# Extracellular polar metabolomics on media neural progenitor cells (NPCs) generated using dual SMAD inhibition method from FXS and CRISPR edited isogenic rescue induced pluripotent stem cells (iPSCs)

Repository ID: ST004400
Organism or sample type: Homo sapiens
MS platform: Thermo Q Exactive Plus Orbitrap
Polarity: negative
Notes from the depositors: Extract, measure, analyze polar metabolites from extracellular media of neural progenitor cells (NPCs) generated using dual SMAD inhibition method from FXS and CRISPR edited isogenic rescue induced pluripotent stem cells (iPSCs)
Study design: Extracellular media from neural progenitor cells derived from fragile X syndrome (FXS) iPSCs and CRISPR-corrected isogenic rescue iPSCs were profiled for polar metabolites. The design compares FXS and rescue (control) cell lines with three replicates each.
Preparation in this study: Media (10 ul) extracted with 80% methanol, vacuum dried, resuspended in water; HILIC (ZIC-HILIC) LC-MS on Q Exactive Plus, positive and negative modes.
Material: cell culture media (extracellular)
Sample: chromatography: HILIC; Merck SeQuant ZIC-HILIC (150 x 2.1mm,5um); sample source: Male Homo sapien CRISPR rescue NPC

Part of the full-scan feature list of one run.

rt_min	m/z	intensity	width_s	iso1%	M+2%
6.82	98.035	1.0e5	7	-	-
6.82	218.104	9.9e4	19	-	-
6.82	407.902	9.5e4	25	-	-
6.82	191.093	9.4e4	14	-	-
6.82	147.055	9.4e4	21	-	-
6.82	136.014	9.4e4	7	-	-
6.82	390.065	7.0e4	13	-	-
6.82	187.072	6.6e4	10	-	-
6.82	121.003	6.5e4	6	-	-
6.82	434.006	6.0e4	14	-	-
6.82	231.088	5.8e4	14	-	-
6.85	200.023	1.6e5	19	-	-
6.85	419.155	9.4e4	10	-	-
6.85	358.003	8.3e4	22	-	-
6.85	179.988	6.5e4	10	-	-
6.87	267.066	2.5e5	84	-	-
6.87	203.013	1.3e5	47	-	-
6.87	154.086	9.4e4	93	-	-
6.87	155.045	7.0e4	24	-	-
6.87	227.093	6.3e4	37	-	-
6.87	242.041	7.9e4	25	-	-
6.89	146.045	1.2e5	26	-	-
6.89	198.088	1.2e5	16	-	-
6.89	155.035	9.7e4	9	-	-
6.89	213.077	7.1e4	9	-	-
6.89	95.012	6.8e4	6	-	-
6.89	136.076	6.3e4	11	-	-
6.89	94.987	6.0e4	7	-	-
6.92	253.086	1.7e5	14	-	-
6.94	137.939	1.5e5	34	-	-
6.94	468.042	8.2e4	14	-	-
6.97	112.050	2.6e5	10	-	-
6.97	193.072	2.0e5	100	-	-
6.97	294.888	1.9e5	23	-	-
6.97	76.003	1.4e5	6	-	-
6.97	89.036	1.2e5	59	-	-
6.97	177.041	9.3e4	23	-	-
6.97	141.066	7.5e4	16	-	-
6.97	195.905	7.1e4	20	-	-
6.97	197.092	5.8e4	16	-	-
6.97	154.959	5.8e4	16	-	-
6.99	133.051	5.6e5	9	-	-
6.99	136.050	5.5e5	11	-	-
6.99	135.944	3.6e5	77	-	-
6.99	94.003	2.3e5	4	-	-
6.99	94.976	2.1e5	13	-	-
6.99	150.030	1.9e5	6	-	-
6.99	94.992	1.4e5	26	-	-
6.99	118.003	1.1e5	11	-	-
6.99	154.061	1.1e5	37	-	-
6.99	162.022	9.6e4	13	-	-
6.99	74.992	9.4e4	14	-	-
6.99	195.050	9.4e4	16	-	-
6.99	158.035	9.3e4	17	-	-
6.99	108.032	8.3e4	6	-	-
6.99	79.029	6.5e4	7	-	-
6.99	115.029	6.3e4	10	-	-
6.99	153.055	6.1e4	9	-	-
6.99	369.153	9.4e4	14	13	-
7.01	124.006	1.3e5	51	-	-
7.04	175.953	7.9e4	16	-	-
7.04	118.050	7.0e4	16	-	-
7.04	172.969	6.9e4	29	-	-
7.04	235.921	5.6e4	10	-	-
7.06	156.943	4.7e5	70	-	-
7.06	370.869	2.5e5	35	27	-
7.06	137.986	1.8e5	17	-	-
7.06	342.120	1.2e5	11	17	-
7.06	143.070	8.2e4	83	-	-
7.06	134.016	6.7e4	24	-	-
7.06	174.946	6.0e4	6	-	-
7.06	111.044	6.0e4	9	-	-
7.08	194.939	2.8e5	23	-	-
7.08	100.984	1.1e5	86	-	-
7.08	96.044	6.1e4	14	-	-
7.09	293.891	3.0e5	23	-	-
7.11	155.946	6.5e5	69	13	-
7.11	79.956	1.9e5	13	-	-
7.11	89.013	1.2e5	21	-	-
7.11	95.012	1.1e5	14	-	-
7.11	247.094	9.6e4	10	-	-
7.11	148.990	8.4e4	14	-	-
7.11	207.051	8.1e4	20	-	-
7.11	154.050	8.1e4	9	-	-
7.11	78.973	7.5e4	56	-	-
7.11	239.003	7.4e4	9	-	-
7.11	171.077	7.3e4	10	-	-
7.11	117.045	7.1e4	14	-	-
7.11	340.203	7.0e4	77	-	-
7.11	117.054	6.4e4	10	-	-
7.11	308.995	5.6e4	9	-	-
7.13	108.019	5.5e5	10	-	-
7.13	110.035	5.1e5	20	-	-
7.13	77.968	4.6e5	122	-	-
7.13	200.056	3.7e5	13	-	-
7.13	114.018	2.0e5	21	-	-
7.13	123.044	1.9e5	103	-	-
7.13	111.055	1.9e5	20	-	-
7.13	132.019	1.9e5	11	-	-
7.13	146.054	1.5e5	17	-	-
7.13	386.973	1.3e5	10	17	-
7.13	171.138	1.3e5	107	-	-
7.13	110.043	1.3e5	19	-	-
7.13	136.039	1.0e5	19	-	-
7.13	149.035	8.9e4	6	-	-
7.13	126.019	8.0e4	44	-	-
7.13	122.071	8.0e4	29	-	-
7.13	218.068	7.8e4	19	-	-
7.13	215.093	7.2e4	16	-	-
7.13	162.959	6.5e4	10	-	-
7.16	239.140	2.4e5	91	-	-
7.16	311.902	1.9e5	31	-	-
7.16	99.044	1.1e5	71	-	-
7.16	149.993	5.7e4	9	-	-
7.18	164.038	5.3e5	10	-	-
7.18	341.109	2.7e5	6	-	-
7.18	167.020	2.2e5	11	-	-
7.18	312.899	1.4e5	30	-	-
7.18	74.992	9.3e4	17	-	-
7.18	168.049	8.0e4	27	-	-
7.18	338.004	9.8e4	9	-	-
7.20	90.970	3.0e5	90	-	-
7.20	165.018	1.5e5	54	-	-
7.20	165.066	8.7e4	30	-	-
7.20	153.030	8.1e4	26	-	-
7.20	151.062	7.0e4	6	-	-
7.20	138.055	6.3e4	17	-	-
7.20	152.034	5.9e4	11	-	-
7.23	119.024	3.1e5	6	-	-
7.23	160.051	3.0e5	20	-	-
7.23	213.089	2.5e5	20	-	-
7.23	133.040	2.4e5	7	-	-
7.23	158.046	2.4e5	4	-	-
7.23	116.024	2.3e5	6	-	-
7.23	174.066	1.8e5	6	-	-
7.23	212.094	1.6e5	6	-	-
7.23	188.057	1.6e5	29	-	-
7.23	203.093	1.5e5	6	-	-
7.23	119.060	1.5e5	29	-	-
7.23	158.071	1.4e5	4	-	-
7.23	156.056	1.4e5	4	-	-
7.23	185.046	1.1e5	13	-	-
7.23	135.066	1.1e5	6	-	-
7.23	169.051	1.1e5	21	-	-
7.23	212.057	1.1e5	11	-	-
7.23	142.040	1.1e5	24	-	-
7.23	176.046	9.3e4	13	-	-
7.23	213.078	9.0e4	17	-	-
7.23	103.002	8.6e4	29	-	-
7.23	162.030	8.6e4	27	-	-
7.23	187.073	8.3e4	9	-	-
7.23	188.093	8.2e4	19	-	-
7.23	190.062	8.0e4	11	-	-
7.23	234.933	6.4e4	16	-	-
7.23	117.074	5.7e4	7	-	-
7.25	80.964	6.3e5	40	-	-
7.25	94.976	1.8e5	14	-	-
7.25	346.879	1.0e5	9	38	45
7.25	258.982	8.9e4	7	-	-
7.25	95.013	8.3e4	11	-	-
7.25	140.918	7.0e4	10	-	-
7.25	442.867	5.8e4	10	25	43
7.28	245.114	9.9e4	15	-	-
7.28	142.916	5.8e4	9	-	-
7.28	255.822	4.3e5	5	-	-
7.28	297.823	8.6e4	4	-	-
7.28	299.820	7.2e4	5	-	-
7.28	408.839	6.9e4	10	20	106
7.30	257.819	4.7e5	4	-	-
7.30	259.816	1.6e5	4	-	-
7.30	260.980	7.8e4	10	-	-
7.30	315.833	6.7e4	5	-	-
7.30	221.842	6.1e4	4	-	-
7.32	330.862	3.1e5	10	17	102
7.32	167.835	1.7e5	11	-	-
7.32	170.832	1.6e5	16	-	-
7.32	94.982	1.4e5	10	-	-
7.32	168.835	1.1e5	11	-	-
7.32	172.829	1.1e5	11	-	-
7.32	253.884	6.4e4	11	-	-
7.32	158.126	6.1e4	11	-	-
7.35	201.801	1.5e5	24	-	-
7.35	182.824	1.4e5	9	-	-
7.35	94.992	1.2e5	27	-	-
7.35	171.831	1.2e5	26	-	-
7.35	216.036	9.2e4	11	-	-
7.35	157.086	8.4e4	51	-	-
7.35	99.044	7.7e4	7	-	-
7.35	255.881	6.3e4	11	-	-
7.37	199.804	6.5e5	13	-	-
7.37	175.062	6.2e5	6	-	-
7.37	172.062	4.1e5	6	-	-
7.37	216.088	3.3e5	7	-	-
7.37	149.046	3.3e5	6	-	-
7.37	133.040	2.9e5	6	-	-
7.37	158.046	2.2e5	6	-	-
7.37	169.833	2.1e5	16	-	-
7.37	253.086	2.1e5	13	7	-
7.37	191.056	2.0e5	20	-	-
7.37	166.061	1.9e5	7	-	-
7.37	164.835	1.9e5	9	-	-
7.37	200.093	1.9e5	6	-	-
7.37	139.050	1.8e5	7	-	-
7.37	203.056	1.7e5	16	-	-
7.37	230.104	1.6e5	3	-	-
7.37	191.093	1.6e5	6	-	-
7.37	176.057	1.5e5	29	-	-
7.37	158.071	1.3e5	4	-	-
7.37	94.003	1.3e5	6	-	-
7.37	169.051	1.3e5	6	-	-
7.37	155.035	1.3e5	4	-	-
7.37	205.072	1.2e5	7	-	-
7.37	79.956	1.2e5	9	-	-
7.37	199.073	1.1e5	6	-	-
7.37	146.054	1.1e5	7	-	-
7.37	176.046	1.0e5	6	-	-
7.37	251.106	1.0e5	12	-	-
7.37	217.072	9.3e4	6	-	-
7.37	76.003	9.2e4	9	-	-
7.37	417.180	7.8e4	10	25	-
7.37	193.815	7.7e4	7	-	-
7.37	182.046	6.8e4	6	-	-
7.37	163.024	6.7e4	10	-	-
7.37	234.099	6.4e4	4	-	-
7.37	250.085	5.9e4	4	-	-
7.38	311.045	7.2e4	12	-	-
7.39	98.965	6.2e5	7	-	-
7.39	138.874	2.1e5	16	-	-
7.39	328.169	1.8e5	10	29	40
7.39	239.003	1.5e5	6	-	-
7.39	295.097	1.4e5	11	11	-
7.39	257.939	1.1e5	16	-	-
7.39	155.946	7.9e4	6	-	-
7.39	230.904	7.9e4	9	-	-
7.40	260.998	4.3e5	6	9	104
7.40	293.176	3.6e5	10	22	-
7.42	134.893	6.8e5	20	-	-
7.42	134.864	4.2e5	27	-	-
7.42	212.928	3.5e5	20	-	-
7.42	136.862	2.1e5	29	-	-
7.42	170.023	1.9e5	9	-	-
7.42	130.956	1.6e5	13	-	-
7.42	150.041	1.2e5	31	-	-
7.42	155.910	1.0e5	6	-	-
7.42	315.905	9.4e4	11	-	-
7.42	236.105	6.8e4	10	-	-
7.42	325.095	6.5e4	7	-	-
7.42	336.899	4.1e5	14	24	-
7.42	311.912	2.1e5	13	-	-
7.44	165.836	4.4e5	19	-	-
7.44	378.152	3.3e5	9	15	-
7.44	166.834	3.2e5	17	-	-
7.44	136.891	2.5e5	24	-	-
7.44	136.876	2.4e5	14	-	-
7.44	257.925	2.0e5	13	-	-
7.44	168.831	1.8e5	16	-	-
7.44	335.902	1.2e5	13	-	-
7.44	167.836	1.2e5	7	-	-
7.44	140.871	9.7e4	6	-	-
7.44	371.009	9.2e4	11	-	-
7.44	297.047	6.6e4	14	-	-
7.45	259.921	1.3e5	11	-	-
7.45	275.935	1.1e5	13	-	-
7.45	260.918	8.1e4	12	-	-
7.47	91.029	6.8e5	4	-	-
7.47	146.866	4.2e5	9	-	-
7.47	162.066	3.9e5	6	-	-
7.47	332.916	3.2e5	13	-	-
7.47	119.024	2.8e5	6	-	-
7.47	228.089	2.7e5	3	-	-
7.47	217.039	2.5e5	6	-	-
7.47	225.089	2.4e5	3	-	-
7.47	362.027	2.4e5	13	-	-
7.47	152.045	2.2e5	6	-	-
7.47	120.019	2.2e5	6	-	-
7.47	329.923	2.0e5	13	-	-
7.47	211.073	1.8e5	4	-	-
7.47	241.084	1.7e5	3	-	-
7.47	229.084	1.4e5	4	-	-
7.47	232.084	1.3e5	5	-	-
7.47	156.056	1.3e5	6	-	-
7.47	148.062	1.3e5	6	-	-
7.47	223.027	1.2e5	14	-	-
7.47	150.886	1.1e5	21	-	-
7.47	178.072	1.1e5	19	-	-
7.47	227.104	1.1e5	7	-	-
7.47	177.040	1.1e5	7	-	-
7.47	269.116	9.6e4	7	-	-
7.47	222.078	9.3e4	4	-	-
7.47	396.865	8.6e4	11	-	-
7.47	285.111	8.1e4	4	-	-
7.47	281.116	7.8e4	4	-	-
7.47	278.116	7.5e4	6	-	-
7.47	246.099	7.4e4	11	-	-
7.47	266.804	7.2e4	13	-	-
7.47	240.100	7.2e4	4	-	-
7.47	266.081	6.9e4	4	-	-
7.47	231.099	6.8e4	4	-	-
7.47	270.111	6.6e4	4	-	-
7.47	238.073	6.0e4	6	-	-
7.47	226.084	5.9e4	9	-	-
7.47	271.095	5.8e4	7	-	-
7.47	377.086	6.4e5	10	14	33
7.47	338.895	7.1e4	14	-	-
7.49	276.932	4.5e5	13	-	-
7.49	145.061	3.6e5	16	-	-
7.49	174.946	2.2e5	11	-	-
7.49	84.942	2.0e5	27	-	-
7.49	196.064	1.8e5	17	-	-
7.49	152.883	9.7e4	21	-	-
7.49	475.111	8.7e4	11	18	-
7.49	510.876	8.5e4	9	31	-
7.49	277.931	7.8e4	13	-	-
7.49	278.929	5.8e4	13	-	-
7.49	233.924	6.6e5	13	13	7
7.49	441.000	1.9e5	9	-	-
7.49	270.898	1.2e5	12	-	-
7.49	295.050	1.2e5	17	-	-
7.49	370.140	8.2e4	14	-	-
7.49	301.099	5.6e4	11	-	-
7.51	78.958	5.4e5	11	-	-
7.51	234.921	4.8e5	13	-	-
7.51	207.068	3.0e5	11	-	-
7.51	304.063	2.9e5	16	-	-
7.51	268.902	2.9e5	24	-	-
7.51	371.137	2.8e5	15	16	-
7.51	366.886	2.6e5	10	24	15
7.51	289.909	2.5e5	10	9	-
7.51	198.954	2.5e5	13	-	-
7.51	267.035	2.3e5	12	-	-
7.51	331.919	2.1e5	13	-	-
7.51	248.054	1.8e5	16	-	-
7.51	290.906	1.4e5	13	-	-
7.51	187.072	1.2e5	16	-	-
7.51	293.891	8.7e4	11	-	-
7.52	364.889	5.4e5	10	-	-
7.52	311.902	1.2e5	9	-	-
7.52	389.019	7.5e4	13	-	-
7.54	310.902	5.7e5	9	-	-
7.54	146.866	5.1e5	7	-	-
7.54	292.892	4.6e5	9	-	-
7.54	144.869	4.5e5	16	-	-
7.54	134.882	2.9e5	11	-	-
7.54	370.869	2.8e5	7	25	17
7.54	306.077	2.6e5	10	-	-
7.54	148.863	1.9e5	14	-	-
7.54	156.042	1.3e5	11	-	-
7.54	346.879	1.2e5	9	22	69
7.54	108.901	1.2e5	16	-	-
7.54	379.136	1.1e5	10	17	-
7.54	249.024	1.1e5	10	-	-
7.54	199.019	9.7e4	13	-	-
7.54	110.925	9.1e4	11	-	-
7.54	442.867	8.1e4	9	-	-
7.54	333.915	6.8e4	11	-	-
7.54	270.798	6.7e4	20	-	-
7.54	249.062	5.9e4	4	-	-
7.54	318.096	2.0e5	9	9	38
7.54	312.899	7.7e4	12	-	-
7.54	294.888	6.0e4	11	-	-
7.54	430.835	5.7e4	7	-	-
7.56	287.912	6.1e5	13	-	-
7.56	128.932	5.4e5	33	-	-
7.56	246.057	5.0e5	16	10	-
7.56	219.051	3.8e5	14	-	-
7.56	346.891	2.9e5	9	20	36
7.56	197.022	2.6e5	14	-	-
7.56	105.018	2.4e5	38	-	-
7.56	146.045	1.6e5	14	-	-
7.56	365.889	1.1e5	10	-	-
7.56	268.801	1.1e5	15	-	-
7.56	121.032	1.0e5	9	-	-
7.56	196.975	9.5e4	11	-	-
7.56	484.880	8.6e4	10	-	-
7.56	262.784	7.5e4	15	-	-
7.56	264.781	6.0e4	16	-	-
7.56	252.941	5.6e4	9	-	-
7.59	122.035	6.3e5	7	-	-
7.59	129.031	4.6e5	68	-	-
7.59	163.839	4.1e5	20	-	-
7.59	82.945	3.3e5	27	-	-
7.59	191.019	3.2e5	19	-	-
7.59	187.062	2.9e5	7	-	-
7.59	250.093	1.9e5	7	-	-
7.59	152.045	1.5e5	10	-	-
7.59	123.019	1.5e5	6	-	-
7.59	166.061	1.5e5	4	-	-
7.59	295.026	1.3e5	14	-	-
7.59	138.019	1.0e5	114	-	-
7.59	236.077	1.0e5	9	-	-
7.59	183.075	9.6e4	14	-	-
7.59	279.039	9.3e4	15	-	-
7.59	118.003	9.0e4	7	-	-
7.59	170.045	8.9e4	9	-	-
7.59	174.040	8.8e4	6	-	-
7.59	153.030	8.8e4	11	-	-
7.59	161.841	8.8e4	9	-	-
7.59	178.072	8.6e4	6	-	-
7.59	227.069	8.2e4	6	-	-
7.59	166.017	7.9e4	10	-	-
